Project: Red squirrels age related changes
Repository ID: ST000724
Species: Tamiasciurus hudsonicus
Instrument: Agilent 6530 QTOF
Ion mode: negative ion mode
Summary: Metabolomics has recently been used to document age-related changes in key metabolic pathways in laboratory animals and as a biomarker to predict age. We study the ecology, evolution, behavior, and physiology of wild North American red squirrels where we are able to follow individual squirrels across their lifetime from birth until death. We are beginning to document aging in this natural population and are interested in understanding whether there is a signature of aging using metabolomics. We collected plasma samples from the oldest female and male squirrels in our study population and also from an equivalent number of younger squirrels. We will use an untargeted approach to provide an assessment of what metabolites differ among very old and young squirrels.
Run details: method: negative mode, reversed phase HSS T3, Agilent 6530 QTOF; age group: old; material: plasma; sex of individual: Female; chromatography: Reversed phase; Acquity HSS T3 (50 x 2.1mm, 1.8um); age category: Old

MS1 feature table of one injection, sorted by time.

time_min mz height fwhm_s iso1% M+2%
21.85 283.231 1.6e3 3 - -
21.85 716.489 9.4e3 3 44 -
21.85 620.276 5.8e3 4 - -
21.85 895.558 4.4e3 3 61 20
21.85 285.243 4.2e3 5 22 -
21.85 328.098 3.9e3 4 - -
21.85 313.238 3.1e3 6 23 -
21.85 556.309 2.7e3 3 - -
21.85 501.278 2.2e3 2 - -
21.85 621.292 1.8e3 5 - -
21.85 599.341 1.7e3 4 - -
21.85 58.997 1.6e3 3 - -
21.86 429.193 8.0e3 3 26 -
21.86 634.246 7.7e3 4 47 16
21.86 648.262 7.7e3 4 46 15
21.86 812.543 4.4e3 4 46 -
21.86 498.268 3.6e3 4 - -
21.86 882.546 2.7e3 4 59 -
21.86 332.229 2.6e3 8 - -
21.86 692.270 2.2e3 3 - -
21.86 359.117 1.9e3 3 - -
21.86 723.423 1.8e3 3 - -
21.86 681.435 1.6e3 3 - -
21.86 134.864 1.5e3 7 - -
21.87 526.315 8.3e3 4 28 -
21.87 848.544 6.8e3 4 58 19
21.87 698.291 4.3e3 5 38 -
21.87 284.224 1.8e3 3 - -
21.88 834.528 3.1e3 3 51 -
21.88 465.280 3.0e3 3 - -
21.88 243.196 2.8e3 3 - -
21.88 946.607 1.7e3 4 66 -
21.89 663.317 2.7e3 3 - -
21.90 693.182 7.6e3 3 37 -
21.90 860.401 3.7e3 3 61 -
21.90 790.559 3.1e3 5 58 -
21.90 542.254 2.9e3 4 - -
21.90 739.414 2.8e3 3 43 -
21.90 962.504 2.8e3 3 48 30
21.90 697.431 2.4e3 4 65 -
21.90 401.044 2.0e3 7 - -
21.90 574.187 1.8e3 5 - -
21.90 967.579 7.7e3 3 56 21
21.90 807.508 2.7e3 3 57 -
21.90 949.530 2.4e3 3 66 24
21.90 824.545 2.2e3 3 42 -
21.90 938.507 1.7e3 5 52 -
21.91 874.458 5.8e3 3 49 20
21.91 610.247 2.5e3 8 - -
21.91 858.519 2.0e3 4 49 -
21.91 624.261 1.7e3 5 47 -
21.92 199.805 6.1e3 2 - -
21.92 838.334 5.1e3 3 63 39
21.92 475.131 4.4e3 3 27 -
21.92 880.274 3.4e3 2 - -
21.92 153.868 3.1e3 3 - -
21.92 440.197 2.7e3 3 - -
21.92 155.866 2.2e3 3 - -
21.93 357.264 4.2e3 3 - -
21.93 845.376 3.0e3 4 - -
21.93 494.106 2.7e3 3 43 -
21.93 503.075 2.2e3 3 - -
21.93 697.424 2.2e3 4 - -
21.93 835.350 2.1e3 3 - -
21.93 534.094 1.7e3 4 - -
21.93 675.359 1.5e3 3 - -
21.94 450.264 5.1e3 4 - -
21.94 727.445 4.6e3 3 54 -
21.94 513.175 4.4e3 5 26 -
21.94 271.227 4.3e3 4 19 -
21.94 506.129 3.3e3 5 - -
21.94 531.135 3.1e3 4 36 -
21.94 507.151 3.0e3 5 - -
21.94 517.114 2.0e3 4 51 -
21.94 503.140 1.6e3 5 43 73
21.94 771.413 1.5e3 3 - -
21.95 305.249 4.0e3 3 20 -
21.95 155.108 2.8e3 3 - -
21.95 525.132 2.0e3 6 - -
21.95 749.426 1.8e3 3 - -
21.95 581.163 1.7e3 3 - -
21.95 842.552 1.7e3 4 49 -
21.95 438.158 1.5e3 4 - -
21.95 467.307 3.7e3 6 43 -
21.95 369.216 3.6e3 6 27 -
21.95 431.291 3.0e3 3 - -
21.95 371.223 2.9e3 4 - -
21.95 453.251 2.3e3 6 35 -
21.95 453.314 1.6e3 6 - -
21.95 665.392 1.6e3 4 - -
21.96 429.300 5.6e3 4 32 -
21.96 619.291 2.8e3 10 48 -
21.97 433.295 6.4e3 4 32 -
21.97 174.955 3.7e3 5 - -
21.97 479.330 2.4e3 3 - -
21.97 596.279 2.3e3 3 - -
21.97 311.168 2.2e3 5 - -
21.97 269.212 2.2e3 10 - -
21.97 487.303 2.0e3 2 38 -
21.97 674.294 1.8e3 3 - -
